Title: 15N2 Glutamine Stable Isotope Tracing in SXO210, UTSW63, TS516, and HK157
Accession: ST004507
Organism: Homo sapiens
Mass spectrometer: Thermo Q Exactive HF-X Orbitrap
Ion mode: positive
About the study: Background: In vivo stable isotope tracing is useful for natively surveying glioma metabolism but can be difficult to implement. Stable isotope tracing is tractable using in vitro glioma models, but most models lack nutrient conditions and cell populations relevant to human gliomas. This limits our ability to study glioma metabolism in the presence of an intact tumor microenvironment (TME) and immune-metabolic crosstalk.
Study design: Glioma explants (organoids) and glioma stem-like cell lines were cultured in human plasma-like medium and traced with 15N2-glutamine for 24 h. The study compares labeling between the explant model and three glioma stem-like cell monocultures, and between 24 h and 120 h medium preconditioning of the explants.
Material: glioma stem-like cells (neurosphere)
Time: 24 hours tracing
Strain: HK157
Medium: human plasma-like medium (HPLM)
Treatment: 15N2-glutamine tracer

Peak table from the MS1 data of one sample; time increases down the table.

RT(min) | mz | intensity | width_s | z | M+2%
1.55 | 268.262 | 2.8e5 | 19 | - | -
1.55 | 133.085 | 1.5e5 | 8 | - | -
1.55 | 113.107 | 1.4e5 | 17 | - | -
1.55 | 332.356 | 1.2e5 | 14 | - | -
1.55 | 89.059 | 1.0e5 | 19 | - | -
1.55 | 76.074 | 8.9e4 | 28 | - | -
1.55 | 373.313 | 8.5e4 | 28 | - | -
1.57 | 212.148 | 3.1e5 | 7 | - | -
1.57 | 117.102 | 1.6e5 | 11 | - | -
1.57 | 233.078 | 1.4e5 | 7 | - | -
1.57 | 283.281 | 1.1e5 | 22 | - | -
1.57 | 672.405 | 7.6e4 | 8 | - | -
1.57 | 298.346 | 7.4e4 | 10 | - | -
1.59 | 300.288 | 3.8e5 | 38 | - | -
1.59 | 304.308 | 2.7e5 | 29 | - | -
1.59 | 90.091 | 2.3e5 | 22 | - | -
1.59 | 304.396 | 1.8e5 | 8 | - | -
1.59 | 83.082 | 1.7e5 | 38 | - | -
1.59 | 763.601 | 1.5e5 | 10 | - | -
1.59 | 395.398 | 1.4e5 | 25 | - | -
1.59 | 332.353 | 1.3e5 | 36 | - | -
1.59 | 301.284 | 1.1e5 | 19 | - | -
1.59 | 126.091 | 1.1e5 | 9 | - | -
1.59 | 137.132 | 8.3e4 | 43 | - | -
1.59 | 408.307 | 7.9e4 | 31 | - | -
1.59 | 248.058 | 7.6e4 | 11 | - | -
1.59 | 83.332 | 7.3e4 | 30 | - | -
1.59 | 83.333 | 6.8e4 | 26 | - | -
1.61 | 522.353 | 4.0e5 | 39 | - | -
1.61 | 217.104 | 3.9e5 | 8 | - | -
1.61 | 332.349 | 2.1e5 | 22 | - | -
1.61 | 204.104 | 2.0e5 | 7 | - | -
1.61 | 330.314 | 2.0e5 | 35 | - | -
1.61 | 772.522 | 1.4e5 | 28 | - | -
1.61 | 332.262 | 1.4e5 | 17 | - | -
1.61 | 494.322 | 1.1e5 | 22 | - | -
1.61 | 332.369 | 1.1e5 | 16 | - | -
1.61 | 157.133 | 1.0e5 | 31 | - | -
1.61 | 90.055 | 8.6e4 | 16 | - | -
1.61 | 352.132 | 6.8e4 | 7 | - | -
1.61 | 359.289 | 6.2e4 | 10 | - | -
1.61 | 768.590 | 4.9e4 | 9 | - | -
1.63 | 114.037 | 2.9e5 | 11 | - | -
1.63 | 269.017 | 2.2e5 | 21 | - | -
1.63 | 344.298 | 2.1e5 | 26 | - | -
1.63 | 466.327 | 2.1e5 | 33 | - | -
1.63 | 332.311 | 2.0e5 | 19 | - | -
1.63 | 118.061 | 1.8e5 | 19 | - | -
1.63 | 464.312 | 1.5e5 | 25 | - | -
1.63 | 528.665 | 1.0e5 | 11 | - | -
1.63 | 840.538 | 7.0e4 | 8 | - | -
1.63 | 369.159 | 6.6e4 | 8 | - | -
1.65 | 370.294 | 1.5e5 | 26 | - | -
1.65 | 333.221 | 1.1e5 | 25 | - | -
1.65 | 430.087 | 7.2e4 | 7 | - | -
1.67 | 430.388 | 1.3e5 | 22 | - | -
1.67 | 399.356 | 1.1e5 | 8 | - | -
1.67 | 258.206 | 1.0e5 | 6 | - | -
1.67 | 246.242 | 9.6e4 | 6 | - | -
1.67 | 770.602 | 8.7e4 | 17 | - | -
1.67 | 106.065 | 7.8e4 | 32 | - | -
1.67 | 276.280 | 7.0e4 | 25 | - | -
1.67 | 743.538 | 5.8e4 | 8 | - | -
1.69 | 304.288 | 2.6e5 | 27 | - | -
1.69 | 332.364 | 1.7e5 | 36 | - | -
1.69 | 89.079 | 8.9e4 | 21 | - | -
1.69 | 270.315 | 7.8e4 | 25 | - | -
1.71 | 438.296 | 1.7e5 | 23 | - | -
1.71 | 240.195 | 1.3e5 | 11 | - | -
1.71 | 214.090 | 1.2e5 | 28 | - | -
1.71 | 400.377 | 9.1e4 | 24 | - | -
1.71 | 839.633 | 6.5e4 | 8 | - | -
1.71 | 81.044 | 6.3e4 | 10 | - | -
1.73 | 341.304 | 1.3e5 | 23 | - | -
1.73 | 210.079 | 1.3e5 | 63 | - | -
1.73 | 210.184 | 1.2e5 | 26 | - | -
1.73 | 480.307 | 1.2e5 | 29 | - | -
1.73 | 363.288 | 1.0e5 | 19 | - | -
1.73 | 814.556 | 9.9e4 | 18 | - | -
1.73 | 397.305 | 9.5e4 | 9 | - | -
1.73 | 146.081 | 7.0e4 | 8 | - | -
1.73 | 331.318 | 5.9e4 | 13 | - | -
1.73 | 305.203 | 5.0e4 | 21 | - | -
1.73 | 231.077 | 4.9e4 | 6 | - | -
1.75 | 444.234 | 1.0e5 | 11 | - | -
1.76 | 100.075 | 3.7e5 | 11 | - | -
1.76 | 333.346 | 1.2e5 | 17 | - | -
1.76 | 317.188 | 1.2e5 | 8 | - | -
1.76 | 245.174 | 1.1e5 | 8 | - | -
1.76 | 208.117 | 7.5e4 | 62 | - | -
1.76 | 423.287 | 6.0e4 | 13 | - | -
1.76 | 72.044 | 4.5e4 | 6 | - | -
1.78 | 102.055 | 3.9e5 | 7 | - | -
1.78 | 181.158 | 2.9e5 | 9 | - | -
1.78 | 124.112 | 2.6e5 | 8 | - | -
1.78 | 138.127 | 2.4e5 | 8 | - | -
1.78 | 227.163 | 2.0e5 | 10 | - | -
1.78 | 121.101 | 1.5e5 | 11 | - | -
1.78 | 190.158 | 1.1e5 | 6 | - | -
1.78 | 346.309 | 1.0e5 | 17 | - | -
